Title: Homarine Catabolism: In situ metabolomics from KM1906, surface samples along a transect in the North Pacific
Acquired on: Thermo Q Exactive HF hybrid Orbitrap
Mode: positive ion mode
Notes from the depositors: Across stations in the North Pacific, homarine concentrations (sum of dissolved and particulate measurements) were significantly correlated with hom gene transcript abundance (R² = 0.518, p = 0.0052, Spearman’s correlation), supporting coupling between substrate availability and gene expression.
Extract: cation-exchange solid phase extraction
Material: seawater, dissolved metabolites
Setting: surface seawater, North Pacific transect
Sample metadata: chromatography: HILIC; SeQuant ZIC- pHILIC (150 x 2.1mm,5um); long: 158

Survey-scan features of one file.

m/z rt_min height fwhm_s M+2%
352.909 11.36 4.0e4 62 -
161.009 11.36 2.8e4 64 -
253.946 11.36 2.1e4 85 -
92.071 11.36 1.9e4 14 -
169.058 11.38 2.6e4 13 -
219.936 11.38 1.9e4 27 -
99.067 11.38 1.8e4 28 -
106.972 11.38 1.8e4 33 -
130.065 11.38 1.6e4 10 -
202.144 11.38 1.5e4 50 -
216.160 11.38 1.5e4 35 -
170.154 11.38 1.5e4 7 -
238.986 11.40 2.4e4 41 -
117.103 11.40 1.5e4 45 -
354.939 11.41 2.3e4 52 -
127.087 11.41 2.0e4 197 -
212.033 11.41 1.9e4 15 -
227.465 11.41 1.7e4 45 -
278.995 11.43 2.8e4 123 -
145.097 11.43 1.9e4 25 -
109.065 11.43 1.6e4 38 -
133.061 11.44 4.5e4 23 -
156.040 11.44 3.8e4 16 -
360.150 11.44 2.6e4 62 -
204.087 11.44 1.7e4 10 -
195.088 11.44 1.6e4 38 -
134.058 11.46 3.7e4 15 -
95.019 11.46 1.7e4 31 -
413.872 11.46 1.5e4 67 -
249.185 11.46 1.5e4 6 -
155.043 11.47 4.9e4 16 -
153.127 11.47 1.7e4 9 -
177.025 11.49 1.6e4 8 -
433.032 11.51 2.3e4 12 -
210.197 11.51 1.7e4 8 -
578.971 11.51 1.6e4 7 -
509.011 11.52 5.4e4 14 -
634.966 11.52 2.6e4 14 -
377.042 11.52 1.9e4 13 -
496.979 11.52 1.9e4 17 -
139.050 11.52 1.8e4 14 -
656.948 11.52 1.6e4 12 -
430.037 11.52 1.6e4 9 -
530.993 11.54 4.9e4 15 -
570.985 11.54 2.5e4 12 -
452.018 11.54 1.6e4 9 -
140.126 11.54 1.6e4 13 -
432.031 11.55 6.6e4 15 -
430.996 11.55 4.7e4 11 -
556.989 11.55 2.9e4 15 -
727.086 11.55 2.7e4 8 -
705.104 11.55 2.3e4 10 -
749.068 11.55 1.7e4 6 -
168.029 11.55 1.6e4 14 -
473.056 11.55 1.6e4 10 -
352.059 11.57 8.2e4 15 -
419.001 11.57 6.2e4 13 -
162.984 11.57 3.4e4 84 -
374.041 11.57 3.3e4 9 -
648.962 11.57 2.3e4 12 -
416.051 11.57 1.9e4 18 -
415.018 11.57 1.9e4 13 -
391.012 11.57 1.6e4 14 -
227.462 11.57 1.6e4 7 -
343.154 11.57 1.5e4 18 -
103.051 11.58 3.5e4 14 -
89.060 11.60 1.6e4 50 -
184.083 11.60 1.5e4 8 -
60.058 11.62 6.0e4 17 -
117.066 11.65 5.0e4 19 -
141.051 11.66 4.8e4 197 -
357.099 11.66 1.7e4 29 -
72.045 11.66 1.5e4 34 -
183.102 11.68 1.5e4 19 -
102.034 11.72 1.7e4 9 -
158.081 11.74 1.5e4 11 -
150.014 11.77 3.7e4 13 -
574.853 11.77 1.9e4 35 -
398.913 11.79 2.2e4 102 -
116.082 11.79 1.6e4 37 -
124.041 11.82 2.1e4 54 -
476.891 11.82 1.8e4 51 -
127.112 11.82 1.5e4 30 -
360.180 11.84 1.7e4 41 -
120.003 11.85 3.2e4 14 -
358.877 11.85 2.7e4 39 -
159.996 11.85 1.6e4 9 -
126.053 11.85 1.6e4 21 -
202.180 11.85 1.5e4 30 -
288.290 11.87 1.5e4 8 -
274.932 11.88 2.2e4 26 -
401.887 11.90 5.4e4 95 -
129.077 11.90 2.0e4 115 -
198.950 11.90 1.8e4 9 -
375.887 11.91 3.2e4 84 -
314.147 11.91 1.5e4 12 -
118.061 11.93 4.5e4 6 -
179.010 11.93 2.1e4 30 -
457.880 11.93 1.9e4 52 -
105.043 11.95 7.0e4 206 -
240.918 11.95 6.8e4 92 -
236.072 11.96 8.2e4 40 -
69.045 11.96 5.7e4 14 -
86.097 11.96 4.6e4 9 -
277.098 11.96 3.4e4 20 -
316.955 11.96 3.4e4 84 -
274.894 11.96 3.1e4 80 -
148.112 11.96 2.4e4 32 -
105.070 11.96 2.0e4 52 -
369.135 11.96 1.9e4 15 -
417.847 11.96 1.8e4 37 -
460.854 11.96 1.8e4 17 -
220.933 11.96 1.7e4 15 -
175.054 11.96 1.6e4 6 -
553.871 11.96 1.5e4 19 -
82.066 11.96 1.5e4 9 -
96.056 11.98 8.3e4 14 -
99.056 11.98 8.2e4 173 -
137.057 11.98 8.1e4 6 -
120.056 11.98 7.1e4 10 -
96.045 11.98 7.1e4 17 -
378.862 11.98 5.8e4 84 -
130.050 11.98 5.0e4 13 -
111.056 11.98 4.8e4 19 -
123.055 11.98 4.7e4 11 -
113.046 11.98 4.7e4 7 -
84.056 11.98 4.5e4 19 -
107.061 11.98 3.0e4 8 -
106.066 11.98 2.4e4 11 -
252.046 11.98 2.4e4 15 -
144.081 11.98 2.2e4 20 -
135.067 11.98 2.2e4 13 -
140.037 11.98 1.8e4 190 -
272.143 11.98 1.7e4 19 -
160.181 11.98 1.6e4 16 -
143.011 11.98 1.6e4 119 -
170.154 11.98 1.5e4 23 -
275.928 11.99 5.6e4 94 -
84.045 11.99 5.1e4 10 -
192.024 11.99 3.9e4 14 -
280.900 11.99 3.6e4 149 -
322.867 11.99 2.2e4 39 -
109.076 11.99 2.0e4 59 -
413.872 11.99 1.6e4 39 -
136.076 11.99 1.5e4 18 -
102.055 12.01 1.9e4 23 -
294.972 12.02 6.0e4 133 -
214.006 12.02 1.9e4 12 -
121.076 12.02 1.9e4 48 -
84.081 12.02 1.8e4 22 -
130.065 12.02 1.7e4 22 -
164.981 12.02 1.7e4 53 -
108.045 12.02 1.6e4 22 -
171.959 12.02 1.5e4 7 -
438.829 12.04 3.4e4 28 -
479.864 12.04 2.4e4 49 -
384.359 12.04 1.7e4 13 -
147.080 12.04 1.7e4 9 -
285.119 12.04 1.6e4 10 -
252.144 12.04 1.6e4 36 -
379.862 12.04 1.6e4 7 -
234.134 12.04 1.5e4 10 -
268.250 12.05 3.7e4 119 -
380.859 12.05 2.7e4 33 -
318.896 12.05 2.4e4 44 -
334.090 12.05 2.2e4 32 -
374.853 12.05 2.0e4 35 -
314.886 12.05 2.0e4 38 -
122.071 12.05 2.0e4 48 -
134.097 12.05 1.8e4 10 -
261.952 12.05 1.7e4 28 -
211.097 12.05 1.5e4 5 -
107.967 12.07 3.7e4 163 -
122.007 12.07 3.4e4 44 -
159.076 12.07 1.9e4 21 -
213.160 12.07 1.8e4 87 -
316.188 12.09 3.8e4 177 -
304.900 12.09 2.1e4 51 -
128.107 12.09 1.9e4 33 -
316.023 12.09 1.7e4 16 -
301.884 12.09 1.7e4 69 -
383.876 12.09 1.6e4 18 -
183.047 12.10 2.6e4 11 -
183.975 12.10 1.9e4 30 -
274.996 12.10 1.9e4 12 -
202.933 12.10 1.8e4 22 -
319.930 12.10 1.8e4 83 -
480.862 12.12 1.8e4 50 -
418.844 12.12 1.7e4 16 -
219.936 12.12 1.6e4 40 -
171.102 12.12 1.6e4 46 -
198.085 12.13 2.2e4 9 -
180.049 12.13 1.9e4 19 -
161.065 12.13 1.9e4 14 -
102.067 12.13 1.6e4 17 -
176.103 12.15 2.6e4 13 -
106.972 12.15 2.4e4 25 -
168.946 12.16 7.6e4 57 -
162.053 12.16 6.8e4 12 -
185.117 12.16 1.9e4 46 -
